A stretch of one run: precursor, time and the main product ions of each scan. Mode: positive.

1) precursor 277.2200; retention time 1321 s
135.0893=14
149.1576=16
151.1294=29
165.1227=14
175.1668=38
177.1581=17
193.2019=30
203.1620=56
221.2025=33
259.2759=100

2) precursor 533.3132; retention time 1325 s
392.4303=12
421.4251=78
473.5153=28
475.6716=23
477.4402=17
488.5085=14
497.5187=32
514.4692=18
515.5891=100
516.5805=16

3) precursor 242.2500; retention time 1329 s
128.1650=25
142.1188=11
144.1698=7
158.1323=8
182.2039=46
183.1809=7
200.1964=14
206.2419=20
214.1686=8
224.2454=100

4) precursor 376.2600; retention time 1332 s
247.2210=66
286.3445=21
293.3349=85
330.3822=33
334.8100=100
340.3086=29
341.3368=22
344.4242=22
357.3875=38
359.4422=92

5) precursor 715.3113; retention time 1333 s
622.4919=28
635.4999=11
642.5496=7
696.9479=5
698.4351=100

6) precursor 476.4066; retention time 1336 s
209.2539=4
364.4210=100
365.4117=26

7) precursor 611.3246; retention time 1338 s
177.1637=18
181.0258=51
243.1507=29
313.1199=11
331.1304=16
369.1826=100
377.0914=6
433.1532=9
555.2664=18
611.3263=50

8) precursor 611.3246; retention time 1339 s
331.2452=9
355.1877=20
356.1902=29
369.3090=100
387.3136=10
433.2885=30
555.4284=78
593.5780=9

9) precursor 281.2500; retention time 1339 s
109.1358=36
123.1596=67
137.1166=62
149.1225=24
155.0756=48
165.2129=100
166.1465=24
197.2197=88
211.2688=82
225.2814=67

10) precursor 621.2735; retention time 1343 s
353.2663=4
377.0553=5
396.2720=17
433.1177=11
508.3965=45
509.1493=14
509.3993=13
565.2109=97
621.2737=100

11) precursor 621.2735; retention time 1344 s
396.4611=20
397.4886=4
509.5842=24
565.4373=100
566.1579=5
583.6329=6
612.3262=4

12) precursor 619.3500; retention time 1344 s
581.5727=100
583.5712=25
611.0500=37

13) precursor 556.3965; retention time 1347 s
104.1072=100
184.0734=18
556.3980=50

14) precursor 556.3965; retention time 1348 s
371.3852=22
444.4705=47
493.5076=22
497.4590=43
498.5210=29
511.4793=22
513.4565=58
537.6066=27
538.5531=89
539.5892=100

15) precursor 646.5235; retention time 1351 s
154.1226=3
379.2682=3
476.4054=6
491.3924=12
533.3887=5
534.3960=10
543.4605=3
556.4692=19
629.5208=4
646.5200=100

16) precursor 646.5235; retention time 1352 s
490.5986=8
532.6659=7
533.6344=36
534.6340=25
556.7107=32
628.8787=6
629.7382=100
630.3647=6

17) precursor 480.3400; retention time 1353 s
104.1072=16
125.0001=1
181.0259=3
184.0733=4
240.0996=6
339.2896=3
480.3449=100

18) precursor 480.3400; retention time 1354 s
181.1638=8
184.1748=5
406.4839=5
417.5028=10
419.4709=8
429.4927=6
434.5010=6
435.4993=8
462.5241=100
463.5579=35

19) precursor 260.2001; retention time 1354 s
118.9928=6
142.1536=6
185.8474=6
198.1671=6
204.0193=100
204.8806=16
217.2202=12
224.1015=10
225.2335=15
244.2206=7

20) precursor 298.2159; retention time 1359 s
99.0963=12
112.1370=25
153.1477=14
154.0009=18
157.1964=30
206.2543=11
219.8502=23
262.2798=100
262.8948=21
279.2410=33

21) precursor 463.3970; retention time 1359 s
140.1069=2
197.1508=6
309.2760=16
351.2742=41
391.3542=2
419.2451=2
463.4005=100

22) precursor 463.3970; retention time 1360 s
197.2139=37
352.1096=100
353.3194=8
361.4301=10
402.4218=17
407.4604=28
419.4674=98
420.4334=44
444.5175=43
446.3505=69

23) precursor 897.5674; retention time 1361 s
417.3635=11
460.4304=100
481.5359=6
581.5842=5
582.6147=5
836.7261=5

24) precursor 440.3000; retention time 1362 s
266.2840=77
267.2870=37
268.2906=100
284.2946=29
285.2977=21
286.3011=52
366.2662=22
422.2934=65
440.3060=79

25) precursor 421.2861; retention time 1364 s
202.1224=10
220.1694=26
258.1850=46
266.2841=100
267.2875=38
404.2583=6
421.2858=71

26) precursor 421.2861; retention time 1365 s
155.1284=100
200.2264=15
201.1537=12
202.2255=40
202.9163=6
221.1278=20
365.2561=18
391.6656=5
402.4932=13
404.4609=69

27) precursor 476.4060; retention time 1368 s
209.2333=6
235.2843=4
363.4496=15
364.4515=100
365.3095=6
415.3795=15
420.4096=4
433.4491=13
458.5091=12
459.4842=11

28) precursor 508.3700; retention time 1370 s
104.1227=91
367.4214=60
396.4474=75
406.3840=40
421.4114=36
450.5267=13
463.4799=13
489.6552=17
490.5811=100
491.5296=64

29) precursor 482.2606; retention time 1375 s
104.1072=72
167.9798=45
184.0734=14
421.2093=100
439.2195=5
482.2615=42

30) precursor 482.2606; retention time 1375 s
104.0837=7
168.0037=6
419.4874=4
421.3756=100
422.4614=5
437.4779=6
463.5379=9
464.5507=10
465.5244=14

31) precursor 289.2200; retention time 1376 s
109.1070=16
135.1037=27
149.0707=53
163.1951=24
187.1865=13
191.2125=94
205.2232=73
219.2678=33
233.2843=43
271.3175=100

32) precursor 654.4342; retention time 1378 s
285.2911=21
341.3528=100
434.4312=9
553.5128=49
596.7509=9
598.2932=21
609.5127=59
635.9357=10
636.6865=19
637.6432=8

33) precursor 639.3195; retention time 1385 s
369.3550=12
583.4930=30
611.5620=100
612.3359=7
621.5464=5

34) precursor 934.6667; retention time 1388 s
283.3358=53
415.3911=7
635.4932=5
917.1893=10
917.8802=100

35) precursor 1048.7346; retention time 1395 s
309.3697=63
353.3791=9
441.4537=9
723.6149=4
1031.3696=17
1031.9875=100
1032.7693=5

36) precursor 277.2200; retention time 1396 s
135.1583=8
137.1614=5
149.1680=8
151.1729=5
163.2027=17
165.1746=5
175.1702=100
203.2050=4

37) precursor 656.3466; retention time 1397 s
579.6676=30
580.6873=100
593.6216=11
595.5881=15
596.5811=9
598.7011=29
610.6273=18
611.5814=78
638.6290=42
639.6315=42

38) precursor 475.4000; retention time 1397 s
209.1506=10
289.0625=5
321.2760=18
345.1249=9
363.1352=6
363.2739=37
401.1870=5
403.3539=4
460.3759=6
475.3987=100

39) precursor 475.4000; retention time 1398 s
321.3912=19
363.3942=71
364.4293=4
401.4322=5
419.3295=100
457.5012=15
460.5156=18

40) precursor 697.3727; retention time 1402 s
599.7352=38
610.7405=14
637.7299=15
639.5568=100
640.5358=40
641.5384=18
670.4336=53
678.7654=20
679.6865=80
680.6380=39

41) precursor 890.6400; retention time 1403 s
415.4870=5
873.1332=11
873.8848=100

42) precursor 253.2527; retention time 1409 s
69.1021=6
111.0243=11
138.1727=100
139.1407=32
140.1839=28
141.1542=31
141.8557=12
181.9480=29
195.2244=43
217.2572=18

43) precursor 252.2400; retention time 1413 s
138.1747=100
138.8323=20
180.8455=52

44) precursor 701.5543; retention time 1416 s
323.3684=22
589.7149=54
638.6895=23
640.6141=18
641.6805=60
643.7595=100
665.7700=29
669.7280=22
683.6907=91
684.6740=47

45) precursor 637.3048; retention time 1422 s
337.0242=9
393.0866=21
469.1174=6
525.1804=44
581.2423=100
582.2482=6
637.3052=12

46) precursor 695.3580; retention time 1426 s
571.8401=34
583.4758=39
594.7570=38
631.9128=27
635.6821=30
639.6117=100
676.7792=30
677.7336=81
678.8746=54
687.2512=81

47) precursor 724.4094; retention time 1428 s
622.5837=14
625.7877=58
626.7807=22
637.5822=63
638.5195=23
665.6071=14
689.6625=24
705.6610=38
706.7621=100
707.6539=62

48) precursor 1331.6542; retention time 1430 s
318.8486=48
444.0583=70
486.0023=37
938.3678=41
942.8964=57
975.5731=42
1013.6951=100
1252.7118=35
1300.0914=34
1323.0858=40

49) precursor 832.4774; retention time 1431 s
195.0356=56
196.2026=86
355.2118=76
503.3030=37
647.7111=41
659.4140=35
719.8577=37
720.8389=46
814.8217=100
815.7604=43

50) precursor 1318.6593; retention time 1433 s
303.0013=33
367.4116=59
677.0924=32
750.8628=48
902.6971=44
1066.2090=62
1108.1940=57
1253.6095=35
1259.6183=97
1301.3223=100

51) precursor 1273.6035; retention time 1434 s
525.3206=15
581.3856=45
637.4771=100

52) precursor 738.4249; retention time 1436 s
553.5849=12
637.4899=67
638.5297=49
639.6165=100
659.7201=20
664.6400=22
682.6647=13
720.2698=21
720.8770=41
721.7573=53

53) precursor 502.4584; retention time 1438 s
390.4675=100
391.0905=5

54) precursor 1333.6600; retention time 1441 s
368.2589=42
666.8379=23
867.8993=27
882.3268=100
912.3282=40
976.3442=25
1041.4304=31
1153.2754=68
1310.9084=37
1316.2311=74

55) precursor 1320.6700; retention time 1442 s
884.3142=48
934.0599=44
936.1254=43
1005.0178=41
1231.6256=93
1257.9684=39
1286.2277=31
1303.1931=100
1308.6484=61
1312.7101=37

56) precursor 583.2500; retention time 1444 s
337.0240=25
338.0275=19
393.0866=32
394.0899=37
395.0920=8
470.1213=18
525.1804=16
526.1841=100
527.1867=27
583.2496=44

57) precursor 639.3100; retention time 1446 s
394.0893=7
395.0914=7
526.1832=12
527.1858=28
582.2453=22
583.2487=100
639.3113=16

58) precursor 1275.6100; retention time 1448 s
525.3149=11
526.4009=14
581.4466=24
582.4948=34
583.4897=22
637.5189=52
638.4971=100
639.5348=52

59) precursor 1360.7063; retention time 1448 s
721.1756=42
874.1798=43
880.5980=39
905.7725=71
1043.1407=100
1139.3895=94
1155.4510=50
1288.2653=37
1326.0874=61
1334.0836=41

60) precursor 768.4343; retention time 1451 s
580.3445=14
627.7587=32
659.7887=24
660.6755=13
719.8511=19
733.9290=28
750.0874=26
750.9302=100
751.9479=32
757.1414=16

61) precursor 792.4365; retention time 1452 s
532.6581=26
594.7135=20
605.8650=21
606.7314=22
607.7968=100
637.4978=38
656.7244=24
659.5299=23
773.6809=30
774.8490=88

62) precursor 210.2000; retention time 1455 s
138.1188=100
153.1732=20

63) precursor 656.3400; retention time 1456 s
193.1973=28
376.2578=61
377.2624=100
469.0945=53
542.6719=28
574.9296=28
581.2313=35
583.2478=62
611.4262=87
639.3225=57

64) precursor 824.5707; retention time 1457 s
807.1909=13
807.8125=100
808.4419=4

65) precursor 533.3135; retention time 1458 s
377.4607=21
378.4442=10
392.4309=8
419.4306=16
420.4395=100
421.4830=29
477.4865=5
488.7232=6
514.5850=8
515.5748=27

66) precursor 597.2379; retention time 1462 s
147.1167=5
205.1583=5
353.0184=26
393.0862=4
409.0807=30
485.1118=20
511.3708=5
512.3745=18
541.1742=92
597.2365=100

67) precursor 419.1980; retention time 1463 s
345.3031=22
363.3029=100
401.3770=99

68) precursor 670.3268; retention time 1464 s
196.1858=9
369.3859=12
557.5378=9
558.4543=11
597.4792=48
613.4978=96
614.4910=100
640.5974=31
652.8009=25
653.5830=93

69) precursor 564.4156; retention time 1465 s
480.5753=100
508.6120=43
546.6386=5

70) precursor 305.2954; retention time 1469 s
163.1851=8
175.2110=6
179.2161=10
207.2099=11
217.2287=8
231.1964=5
249.1511=29
287.3348=100
288.0659=11

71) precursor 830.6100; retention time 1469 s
133.0859=22
134.0892=5
309.2788=100
310.2820=98
311.2850=49

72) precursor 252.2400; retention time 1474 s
113.1028=13
138.1674=100
139.0756=7
235.2805=6

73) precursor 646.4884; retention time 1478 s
422.4350=9
475.5573=10
492.5352=7
534.4999=100
535.3221=4
541.6279=10
599.6796=20
631.6635=21

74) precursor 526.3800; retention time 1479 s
184.1320=20
185.0984=7
506.5593=4
507.5723=66
508.5646=100
509.5126=7

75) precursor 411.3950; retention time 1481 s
217.1379=13
271.2896=17
289.3616=20
324.8926=12
351.3530=59
354.7413=15
355.3937=100
369.2789=36
380.4526=14
394.4262=74

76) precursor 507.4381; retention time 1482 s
283.2636=29
395.4184=100
396.0328=5
447.4332=6
448.4366=4
489.5766=4

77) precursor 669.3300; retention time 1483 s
181.0259=30
189.0309=5
227.0466=5
245.0935=11
283.1092=14
313.1199=38
369.1826=100
557.2062=48
613.2689=58
669.3312=18

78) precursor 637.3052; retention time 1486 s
337.0239=7
393.0864=16
469.1175=4
525.1804=37
581.2423=100
637.3032=18

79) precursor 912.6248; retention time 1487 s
228.1756=5
538.3165=14
895.7886=100

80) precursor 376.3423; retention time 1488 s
113.0598=42
131.0705=37
136.0757=24
209.1282=19
292.2025=34
293.1863=99
302.1862=100
358.2489=38

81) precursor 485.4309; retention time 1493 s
341.3820=9
422.4778=12
425.4825=13
427.3232=27
428.2464=8
429.4004=18
440.4963=22
443.3980=16
467.5388=100
468.4961=31

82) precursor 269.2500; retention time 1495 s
133.1629=11
143.1731=41
228.0124=12
234.2162=29
236.7870=23
252.3021=100

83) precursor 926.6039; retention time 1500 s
235.2241=6
310.1378=48
441.5233=9
451.3817=6
569.6215=20
613.6172=16
813.8896=10
814.8740=27
909.0356=30
909.8677=100

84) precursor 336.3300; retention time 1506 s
128.1715=11
142.1271=11
151.1374=15
154.1476=8
156.1388=18
177.1488=9
182.1924=11
189.1985=9
320.0331=100
321.1153=8

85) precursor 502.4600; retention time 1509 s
362.8264=5
391.4480=13
417.4733=8
441.4811=7
442.4584=9
446.5079=30
467.5163=8
484.5884=81
485.5613=100
494.3335=7

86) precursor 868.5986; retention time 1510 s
227.2786=100
227.9123=12
431.4078=6
487.4794=6
850.9630=7
851.8524=61

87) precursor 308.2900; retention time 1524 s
111.1199=12
147.1318=9
150.1867=7
180.1865=13
182.2000=13
220.2211=19
235.2654=6
289.3081=9
290.3537=100
291.2510=10

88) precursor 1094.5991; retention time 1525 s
341.3677=15
493.4231=32
569.4074=7
625.5442=44
776.6394=5
777.6019=100
909.7605=54
1033.7528=5

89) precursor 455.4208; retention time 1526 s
140.1647=100
213.2024=60
255.3044=10
395.4584=11
399.4459=27
410.4896=23
419.4131=10
436.7556=12
437.4955=86
439.1581=11

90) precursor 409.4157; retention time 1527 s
149.1161=18
151.1985=15
165.1485=16
169.2171=18
279.1635=15
287.3247=79
349.3686=25
351.4196=22
353.4104=28
392.4831=100

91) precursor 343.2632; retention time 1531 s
189.1889=13
217.2000=100
217.8932=18
287.3098=93
324.7886=6

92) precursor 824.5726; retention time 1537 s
199.2095=6
431.4387=8
487.5640=11
765.7654=4
806.8490=20
807.7871=100

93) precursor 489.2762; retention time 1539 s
359.2259=6
415.3532=13
433.3315=100
471.4667=27

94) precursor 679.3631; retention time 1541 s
184.1550=100
491.5341=13
505.6042=16
567.6109=24
619.7236=16
621.6185=55
623.6414=13
660.8536=30
661.7592=84
662.7689=35

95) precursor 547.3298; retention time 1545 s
435.4554=10
485.4674=11
487.4428=53
488.4167=20
489.4703=19
503.4237=14
511.5280=13
528.4783=25
529.5366=100
530.5698=20

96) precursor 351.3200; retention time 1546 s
109.1295=100
123.1386=79
151.1678=75
179.1828=24
211.2368=17
229.2918=17
277.3141=25
294.2665=46
310.3357=81
332.6636=31

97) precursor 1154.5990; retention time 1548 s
785.7010=30
869.5327=22
876.7128=46
985.1548=27
1068.0425=25
1119.0585=21
1123.0756=28
1125.0530=22
1136.7993=73
1137.9633=100

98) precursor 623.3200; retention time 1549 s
565.5477=15
566.5079=100
567.4655=39

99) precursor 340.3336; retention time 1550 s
136.1095=23
180.0193=13
191.1987=13
200.7870=12
268.1364=100
269.1180=14
282.3202=23
313.0859=75
313.8941=12

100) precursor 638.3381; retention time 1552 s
100.1122=13
313.2058=4
337.0230=4
393.0855=9
394.0893=8
525.1800=8
526.1834=31
581.2422=14
582.2463=100

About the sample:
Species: Homo sapiens
Instrument: LTQ Orbitrap Velos
Preparation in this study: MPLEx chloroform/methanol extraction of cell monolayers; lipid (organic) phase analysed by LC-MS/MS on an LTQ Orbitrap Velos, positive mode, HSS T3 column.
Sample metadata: material: primary human airway epithelial cells; treatment: icMERS-CoV infection; time: 48 h; method: lipidomics LC-MS/MS positive mode, HSS T3 column, LTQ Orbitrap Velos
Title: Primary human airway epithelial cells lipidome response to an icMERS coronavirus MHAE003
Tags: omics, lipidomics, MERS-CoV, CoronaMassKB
